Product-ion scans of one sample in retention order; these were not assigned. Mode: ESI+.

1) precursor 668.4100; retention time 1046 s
271.322	43%
299.352	19%
332.158	24%
352.232	31%
375.347	20%
413.402	36%
500.310	21%
532.037	42%
542.554	18%
545.732	17%
582.252	48%
592.647	39%
597.373	17%
607.273	32%
609.310	51%
617.286	37%
618.510	19%
624.033	22%
625.505	55%
627.459	30%
629.926	19%
633.282	22%
635.147	28%
641.541	38%
649.809	19%
650.687	45%
651.292	100%
658.828	18%

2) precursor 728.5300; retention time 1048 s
346.256	1%
587.528	10%
588.614	3%
631.455	100%
632.454	31%
684.488	20%
685.592	8%

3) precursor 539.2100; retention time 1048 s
198.932	14%
203.065	100%
233.858	17%
243.266	23%
259.276	79%
307.317	17%
319.108	15%
323.323	57%
324.258	58%
325.113	28%
331.083	17%
377.298	99%
386.350	27%
387.247	13%
387.898	16%
403.935	29%
425.228	57%
426.460	36%
442.406	23%
477.373	32%
478.494	26%
479.299	96%
495.552	21%
508.670	15%
512.206	20%
520.317	35%
521.323	38%
521.935	13%

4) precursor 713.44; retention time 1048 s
289.116	6%
372.123	2%
432.281	2%
472.456	1%
500.345	3%
560.376	5%
561.486	2%
587.592	1%
613.429	12%
614.532	3%
631.521	2%
635.422	6%
636.502	1%
652.819	16%
653.500	100%
654.454	34%

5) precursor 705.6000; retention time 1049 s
258.322	8%
406.316	11%
417.210	30%
428.394	49%
431.477	22%
432.683	17%
447.426	34%
449.474	18%
450.157	30%
461.526	16%
543.243	46%
568.503	22%
569.142	39%
570.205	25%
571.000	28%
575.580	13%
598.176	13%
603.818	13%
609.906	37%
630.941	14%
644.308	33%
645.620	100%
660.558	31%
662.565	7%
687.569	59%
688.369	21%
689.926	18%
696.790	10%

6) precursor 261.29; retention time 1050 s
84.941	48%
95.903	3%
97.082	4%
107.004	3%
112.964	39%
121.101	7%
131.154	3%
133.060	3%
138.978	6%
143.025	3%
147.015	63%
149.103	10%
151.170	3%
159.141	10%
161.038	19%
173.123	13%
174.937	4%
179.187	8%
183.176	3%
185.234	3%
187.149	26%
201.107	17%
203.192	22%
205.120	15%
218.221	3%
225.094	23%
229.124	3%
243.240	100%

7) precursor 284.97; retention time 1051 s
87.960	35%
102.007	10%
121.030	7%
137.140	4%
149.140	5%
159.063	5%
161.195	8%
163.198	3%
171.136	3%
173.156	4%
175.215	4%
177.061	10%
183.124	4%
185.125	4%
197.155	4%
200.988	5%
203.231	4%
211.262	7%
215.109	4%
225.061	8%
229.194	14%
240.264	11%
241.238	7%
243.267	8%
252.753	12%
257.120	15%
267.109	100%
270.767	53%

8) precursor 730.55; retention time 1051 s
587.675	3%
588.581	8%
589.563	2%
631.687	24%
632.497	100%
633.464	22%
634.570	3%
684.340	2%
685.499	22%
686.555	10%
687.517	3%

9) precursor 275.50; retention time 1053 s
93.032	12%
105.001	34%
106.920	10%
116.930	12%
118.991	49%
121.070	12%
131.035	20%
133.045	60%
145.186	31%
147.051	61%
157.147	13%
159.108	83%
161.077	65%
171.105	25%
173.109	73%
175.103	30%
181.156	37%
187.102	13%
191.047	23%
197.189	23%
201.197	18%
211.074	18%
215.182	21%
229.129	36%
233.269	15%
239.159	60%
257.200	100%
258.230	20%

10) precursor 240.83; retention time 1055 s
97.113	10%
105.131	8%
108.091	29%
109.029	8%
111.077	8%
114.997	13%
120.972	8%
143.089	15%
145.081	8%
157.011	15%
166.907	6%
169.122	10%
171.115	20%
183.114	11%
185.167	37%
190.996	6%
194.187	6%
194.903	9%
197.234	10%
198.105	15%
198.940	31%
203.251	11%
204.982	36%
205.843	14%
211.786	6%
212.803	38%
223.102	100%
226.101	28%

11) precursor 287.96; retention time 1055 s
106.092	56%
120.136	10%
137.035	13%
158.923	10%
174.094	13%
176.030	8%
177.106	75%
178.198	11%
181.200	11%
185.900	8%
189.022	11%
190.128	15%
192.222	19%
199.181	27%
201.213	54%
203.170	52%
204.173	60%
204.970	14%
215.178	14%
230.148	13%
232.124	29%
241.129	7%
242.226	19%
249.002	28%
252.117	12%
269.183	100%
270.259	67%
273.333	27%

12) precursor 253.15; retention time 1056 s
95.011	3%
97.090	2%
98.981	3%
107.019	3%
109.010	5%
121.057	4%
126.997	3%
132.983	2%
146.935	2%
149.169	2%
151.028	2%
155.048	3%
161.210	3%
169.019	5%
171.174	3%
175.175	4%
179.165	5%
181.095	3%
192.913	3%
195.098	19%
197.186	2%
207.094	5%
217.101	36%
225.225	88%
229.884	3%
235.121	100%
235.743	3%
244.206	2%

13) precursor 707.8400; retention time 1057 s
381.321	27%
478.296	36%
496.091	77%
497.024	35%
509.123	25%
526.373	28%
534.966	21%
554.114	40%
565.349	34%
571.267	41%
572.294	43%
577.541	20%
593.229	55%
599.200	45%
600.079	100%
601.064	59%
602.649	27%
603.566	79%
604.319	37%
627.289	21%
627.955	47%
629.437	21%
647.730	45%
656.901	49%
663.138	30%
666.775	30%
689.304	58%
690.157	38%

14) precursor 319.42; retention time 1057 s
118.913	3%
125.099	2%
134.970	2%
143.028	1%
150.973	4%
157.196	3%
159.040	3%
169.120	1%
175.122	9%
177.176	2%
185.032	18%
187.158	13%
193.162	6%
203.255	22%
205.129	44%
207.242	2%
208.929	2%
221.230	4%
237.220	4%
241.138	2%
245.161	3%
265.086	14%
273.196	10%
287.132	2%
291.163	2%
301.247	100%
306.116	2%
311.079	4%

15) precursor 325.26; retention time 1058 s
156.201	6%
183.987	7%
185.123	7%
189.219	8%
191.210	17%
223.244	13%
236.194	11%
251.046	26%
269.706	11%
277.332	7%
281.126	11%
282.705	43%
286.814	31%
289.284	44%
293.122	51%
297.054	20%
302.247	53%
303.720	8%
305.043	7%
307.148	100%
308.065	3%

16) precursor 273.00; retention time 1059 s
90.043	2%
95.093	5%
100.008	5%
103.895	3%
120.156	2%
121.014	2%
131.056	5%
143.122	4%
159.003	3%
161.159	9%
171.157	2%
173.196	3%
175.007	12%
181.165	2%
201.259	4%
208.811	3%
215.203	32%
230.107	3%
231.239	10%
237.067	13%
240.940	5%
245.271	18%
255.292	100%
255.930	2%
264.320	4%

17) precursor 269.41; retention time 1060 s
88.074	24%
96.978	6%
101.965	38%
122.934	24%
124.902	9%
143.062	37%
144.093	6%
174.047	12%
198.116	39%
199.252	39%
199.935	11%
201.182	8%
220.182	16%
237.189	100%
241.163	7%
252.092	55%
253.974	15%
258.767	21%
262.824	35%

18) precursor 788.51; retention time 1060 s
364.222	1%
447.288	1%
613.445	12%
614.543	3%
673.403	100%
674.558	27%
728.479	45%
729.558	15%

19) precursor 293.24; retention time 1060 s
94.864	3%
106.901	3%
131.161	2%
147.018	3%
148.976	4%
157.086	3%
173.052	2%
175.090	3%
179.133	2%
185.150	2%
187.137	2%
189.106	3%
204.919	2%
207.085	2%
209.132	3%
221.267	2%
229.042	1%
233.049	2%
237.156	47%
240.137	2%
247.191	4%
256.071	1%
257.211	9%
261.216	10%
266.222	2%
275.292	100%
284.203	2%
284.978	2%

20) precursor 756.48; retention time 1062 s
346.211	2%
599.512	11%
600.535	5%
615.494	2%
659.424	100%
660.439	26%
696.514	43%
697.536	14%

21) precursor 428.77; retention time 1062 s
133.867	2%
140.123	100%
142.991	2%
204.919	2%
226.129	1%
275.914	2%
278.287	18%
290.135	16%
291.319	1%
292.949	8%
299.373	2%
309.932	2%
316.378	3%
317.224	1%
334.795	1%
344.229	74%
344.938	2%
348.329	1%
351.861	3%
392.226	1%
393.391	1%
396.257	2%
400.273	3%
401.889	1%
410.176	2%
411.405	3%
412.163	2%

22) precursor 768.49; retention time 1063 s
346.273	2%
611.498	13%
612.481	6%
627.477	2%
671.476	100%
672.444	31%
708.501	44%
709.503	16%

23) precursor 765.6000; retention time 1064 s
242.937	16%
351.044	18%
357.724	45%
430.514	43%
435.099	29%
460.709	23%
461.695	15%
507.202	29%
526.597	24%
589.531	16%
627.286	19%
628.351	100%
628.997	35%
629.833	35%
638.236	19%
679.201	28%
702.427	25%
705.299	80%
707.375	53%
717.432	51%
719.341	58%
722.263	18%
724.836	23%
730.487	35%
736.411	46%
745.486	46%
746.818	68%
748.163	27%

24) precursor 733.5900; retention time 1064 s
352.341	10%
392.888	33%
434.030	17%
455.375	20%
460.779	34%
477.097	33%
500.500	17%
524.591	8%
558.375	13%
572.127	10%
578.297	9%
591.284	9%
600.604	7%
627.456	8%
653.656	26%
672.455	100%
673.437	69%
674.814	9%
675.737	13%
688.600	34%
689.680	8%
691.593	23%
697.207	10%
698.004	13%
701.174	22%
703.634	13%
715.201	41%
716.090	26%

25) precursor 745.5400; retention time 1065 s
320.938	14%
349.330	36%
375.254	19%
444.203	23%
495.403	14%
505.531	30%
515.707	15%
531.513	38%
568.980	15%
575.108	22%
590.210	27%
591.744	41%
607.285	16%
609.020	41%
609.801	30%
647.428	50%
653.503	19%
675.271	25%
683.796	21%
684.420	67%
685.432	95%
686.617	100%
687.786	14%
702.411	14%
713.401	30%
714.532	15%
724.556	33%
727.311	56%

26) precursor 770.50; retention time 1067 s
346.209	1%
611.466	2%
612.539	10%
613.498	3%
628.493	2%
671.678	26%
672.488	100%
673.471	29%
674.496	2%
708.783	6%
709.525	46%
710.510	16%
711.550	2%

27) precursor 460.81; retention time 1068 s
155.944	9%
189.217	3%
193.174	7%
228.938	8%
281.232	5%
308.279	10%
315.196	7%
320.053	4%
347.196	30%
361.295	11%
366.111	32%
373.077	12%
378.345	6%
400.191	4%
400.907	21%
404.116	11%
415.073	13%
416.702	29%
419.861	9%
423.070	6%
425.395	13%
434.218	11%
441.387	9%
442.309	100%
443.906	14%
445.377	37%
446.453	79%

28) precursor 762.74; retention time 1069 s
384.400	64%
387.305	28%
430.199	37%
490.951	100%
492.127	71%
492.735	37%
539.577	19%
568.561	20%
617.944	28%
625.398	24%
626.291	68%
627.164	74%
632.771	34%
663.560	17%
677.563	56%
681.351	88%
703.122	28%
717.332	24%
719.547	23%
720.646	24%
721.676	69%
726.424	21%
730.204	30%
731.864	27%
732.811	62%
743.727	57%
744.457	73%
745.220	38%

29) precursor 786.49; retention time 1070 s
362.446	1%
456.407	5%
465.316	2%
478.263	2%
500.368	12%
501.245	2%
559.733	3%
560.393	28%
561.451	9%
578.443	1%
612.597	5%
613.547	12%
614.536	3%
631.426	5%
632.442	1%
645.429	1%
672.424	49%
673.448	100%
674.613	22%
688.509	2%
689.482	2%
690.819	4%
691.440	43%
692.591	13%
726.464	76%
727.585	26%
758.573	2%
768.503	1%

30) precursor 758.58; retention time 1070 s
599.663	3%
600.499	11%
601.442	3%
659.663	26%
660.492	100%
661.518	24%
662.566	2%
696.757	7%
697.506	47%
698.510	11%
699.636	2%

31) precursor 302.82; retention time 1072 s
109.038	4%
119.123	4%
120.987	6%
127.102	11%
131.060	3%
142.942	3%
159.081	6%
164.077	5%
169.016	5%
175.032	8%
176.973	16%
187.076	7%
196.969	5%
199.040	7%
211.136	5%
213.124	20%
221.223	13%
223.026	3%
229.241	14%
233.215	9%
243.064	7%
261.314	4%
266.249	9%
267.295	30%
270.282	3%
275.232	4%
285.288	100%
285.923	2%

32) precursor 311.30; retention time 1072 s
96.937	10%
102.035	21%
108.006	13%
120.943	10%
143.158	46%
144.976	14%
161.003	42%
162.806	7%
165.994	10%
184.984	8%
188.953	18%
192.236	10%
219.086	7%
225.138	22%
230.072	10%
239.153	29%
247.060	6%
251.294	12%
255.252	22%
257.258	8%
258.113	19%
261.289	6%
273.192	18%
275.145	100%
279.255	16%
293.193	49%
294.349	10%
296.210	24%

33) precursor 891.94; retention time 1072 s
347.238	2%
454.451	3%
479.314	2%
506.316	2%
581.113	3%
589.336	3%
595.250	2%
600.174	2%
615.224	4%
617.208	2%
620.424	3%
680.172	4%
688.245	11%
729.583	2%
733.188	3%
737.750	2%
754.755	7%
755.673	89%
756.505	100%
757.275	2%
799.621	3%
831.564	22%
832.397	2%
841.702	2%
854.656	4%
855.478	7%
859.140	3%
873.430	12%

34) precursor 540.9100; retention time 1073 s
199.201	7%
200.210	3%
250.949	11%
281.103	9%
286.237	8%
291.192	4%
325.255	100%
326.260	92%
334.951	2%
374.068	14%
404.700	6%
413.236	17%
423.192	5%
427.776	3%
442.354	10%
455.198	16%
464.412	3%
479.453	10%
481.028	11%
492.779	15%
494.581	10%
501.253	3%
508.664	15%
510.384	13%
522.892	11%
523.492	45%

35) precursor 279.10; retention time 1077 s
149.046	29%
189.192	1%
204.088	12%
204.848	100%
222.879	1%
247.142	4%
261.160	5%

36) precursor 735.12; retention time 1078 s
211.189	29%
282.200	100%
292.182	3%
328.099	2%
386.717	3%
425.012	3%
463.550	12%
464.229	71%
465.404	2%
475.443	1%
479.097	4%
507.239	2%
508.359	4%
519.370	2%
522.674	5%
523.414	8%
524.132	70%
526.132	2%
544.271	4%
573.624	2%
598.589	2%
599.204	2%
601.755	3%
620.241	2%
675.857	3%
708.447	5%
716.388	5%
717.418	3%

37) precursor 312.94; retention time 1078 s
91.016	36%
97.076	6%
101.953	25%
146.103	5%
149.055	100%
165.185	6%
175.078	9%
177.098	27%
188.080	13%
207.192	5%
229.016	15%
235.234	9%
237.842	27%
243.122	6%
246.771	7%
253.243	6%
254.169	5%
257.317	19%
268.221	34%
275.102	8%
276.260	12%
277.034	17%
281.181	19%
282.906	8%
294.214	97%
295.212	38%
298.314	14%
303.967	8%

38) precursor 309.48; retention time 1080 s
93.116	2%
129.119	4%
132.999	5%
139.057	3%
146.845	4%
151.100	3%
153.118	6%
158.969	11%
161.872	3%
167.174	6%
183.157	3%
195.125	3%
199.214	6%
201.196	3%
229.163	6%
241.251	14%
247.180	5%
249.309	8%
251.037	4%
253.101	6%
258.958	4%
268.338	3%
272.968	5%
277.197	100%
278.187	10%
291.234	20%
295.217	3%
295.950	3%

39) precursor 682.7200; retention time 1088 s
287.112	19%
292.970	8%
303.016	33%
331.274	35%
345.120	10%
347.056	9%
372.196	10%
390.475	9%
419.316	29%
435.273	39%
456.449	10%
463.421	42%
470.717	9%
495.260	20%
520.849	28%
541.363	21%
546.236	44%
551.182	17%
569.894	8%
582.742	15%
596.760	43%
597.396	100%
614.546	18%
623.580	15%
624.252	41%
650.230	19%
664.409	44%
672.963	12%

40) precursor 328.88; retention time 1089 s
95.108	22%
96.861	13%
102.921	13%
109.961	15%
113.035	23%
119.101	14%
121.133	15%
175.098	67%
191.041	29%
212.110	16%
233.068	53%
238.999	20%
240.263	13%
242.949	15%
244.077	19%
250.836	70%
252.234	72%
253.076	71%
254.235	66%
272.019	27%
284.259	39%
286.190	21%
290.203	20%
293.242	22%
295.356	22%
296.202	46%
311.380	100%
325.334	25%

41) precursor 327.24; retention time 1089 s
122.922	9%
145.170	9%
147.132	8%
157.135	13%
159.175	31%
161.004	9%
171.052	13%
172.985	13%
174.983	17%
187.026	16%
189.075	9%
197.148	16%
209.022	21%
211.136	17%
217.172	7%
225.154	12%
229.246	8%
243.250	11%
250.869	40%
253.036	14%
267.206	27%
271.211	18%
281.223	10%
283.351	15%
285.165	11%
291.140	26%
295.332	74%
309.262	100%

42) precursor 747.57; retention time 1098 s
342.233	14%
346.283	19%
409.255	11%
450.778	13%
462.480	20%
478.163	100%
542.295	20%
584.527	12%
601.463	29%
602.461	33%
611.509	50%
628.053	10%
668.385	16%
671.346	10%
679.557	20%
686.365	96%
687.365	91%
689.405	16%
692.623	28%
695.328	33%
699.762	18%
702.662	41%
707.280	76%
717.000	19%
725.468	28%
727.281	43%
729.493	97%
730.310	15%

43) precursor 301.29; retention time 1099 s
95.085	14%
109.079	15%
119.081	14%
127.080	7%
131.048	14%
151.147	13%
159.053	11%
161.013	8%
165.004	8%
166.004	14%
177.164	11%
188.940	14%
199.066	8%
201.079	9%
213.160	8%
217.243	23%
227.167	24%
231.267	9%
238.985	8%
240.259	48%
241.229	12%
255.122	39%
265.020	19%
273.216	14%
283.190	100%
284.236	19%
287.264	19%
289.919	18%

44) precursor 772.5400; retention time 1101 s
346.254	1%
613.696	4%
614.586	11%
615.548	4%
673.715	23%
674.539	100%
675.479	26%
710.727	8%
711.522	55%
712.498	17%

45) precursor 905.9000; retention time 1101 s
298.284	2%
363.071	5%
634.489	2%
728.258	2%
730.533	1%
734.312	2%
735.417	3%
746.955	2%
756.300	2%
757.328	12%
770.036	35%
770.669	100%
771.431	4%
774.453	3%
788.695	2%
797.086	2%
815.376	1%
827.412	2%
837.163	9%
845.674	1%
846.915	2%
855.339	7%
858.993	3%
859.780	1%
862.333	4%
870.363	3%
873.440	1%
886.555	1%

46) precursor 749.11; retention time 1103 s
247.254	2%
281.807	6%
282.717	2%
315.256	2%
376.798	2%
420.303	2%
478.214	100%
479.035	9%
480.345	3%
509.355	5%
537.664	31%
538.316	91%
558.711	3%
586.597	4%
611.545	2%
612.912	3%
629.371	2%
679.947	2%
680.552	3%
684.432	3%
689.549	2%
693.316	3%
704.689	2%
713.728	9%
721.506	5%
726.375	2%
730.399	19%
731.556	13%

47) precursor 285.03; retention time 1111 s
85.066	10%
87.892	100%
100.105	11%
101.060	4%
101.981	44%
125.018	3%
137.033	2%
138.990	5%
172.192	7%
175.039	16%
177.135	18%
178.180	12%
183.084	4%
189.233	4%
201.236	13%
209.982	17%
212.981	6%
222.921	19%
229.194	8%
235.134	10%
239.125	10%
240.098	3%
243.150	15%
252.763	3%
257.250	16%
266.981	28%

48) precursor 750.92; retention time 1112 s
284.270	3%
324.262	3%
478.287	29%
479.455	100%
480.433	9%
538.424	18%
539.194	44%
540.103	31%
679.639	2%
704.497	14%
718.568	4%
732.306	5%

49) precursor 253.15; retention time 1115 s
81.099	2%
109.068	3%
110.927	3%
119.093	3%
123.022	4%
125.035	3%
129.132	2%
135.012	1%
141.102	2%
142.873	2%
147.116	2%
155.062	7%
160.903	2%
163.139	2%
173.031	2%
174.900	3%
179.053	3%
193.198	1%
196.888	4%
199.187	2%
203.029	5%
205.212	4%
207.228	5%
217.187	43%
225.182	58%
235.180	100%
236.239	4%

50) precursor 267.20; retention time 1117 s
94.998	6%
108.999	16%
119.089	5%
121.074	5%
123.034	7%
143.169	4%
145.148	10%
155.063	6%
157.047	10%
158.991	12%
169.174	16%
171.191	16%
173.170	7%
176.910	5%
183.154	25%
185.140	17%
197.219	36%
199.056	5%
207.209	4%
210.054	4%
211.194	43%
217.155	14%
224.216	9%
225.249	27%
235.156	100%
238.052	4%
239.168	6%
252.318	7%

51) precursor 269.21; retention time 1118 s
120.060	19%
133.040	6%
144.968	26%
157.926	15%
158.911	12%
162.180	10%
168.217	20%
172.165	6%
177.159	25%
185.158	5%
185.985	9%
198.167	4%
199.150	19%
213.105	41%
218.947	7%
223.043	9%
225.107	12%
227.040	100%
231.176	9%
237.146	91%
241.182	42%
251.160	5%
254.284	9%
254.985	15%

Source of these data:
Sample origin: Okeania erythroflocculosa
Instrument: LTQ Advantage Max spectrometer
Study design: Cyanobacterium Okeania erythroflocculosa was analysed by mass spectrometry, likely for natural product discovery with GNPS molecular networking.
Sample: method: LTQ Advantage Max
Title: Cyanobacteria, Okeania erythroflocculosa
Accession: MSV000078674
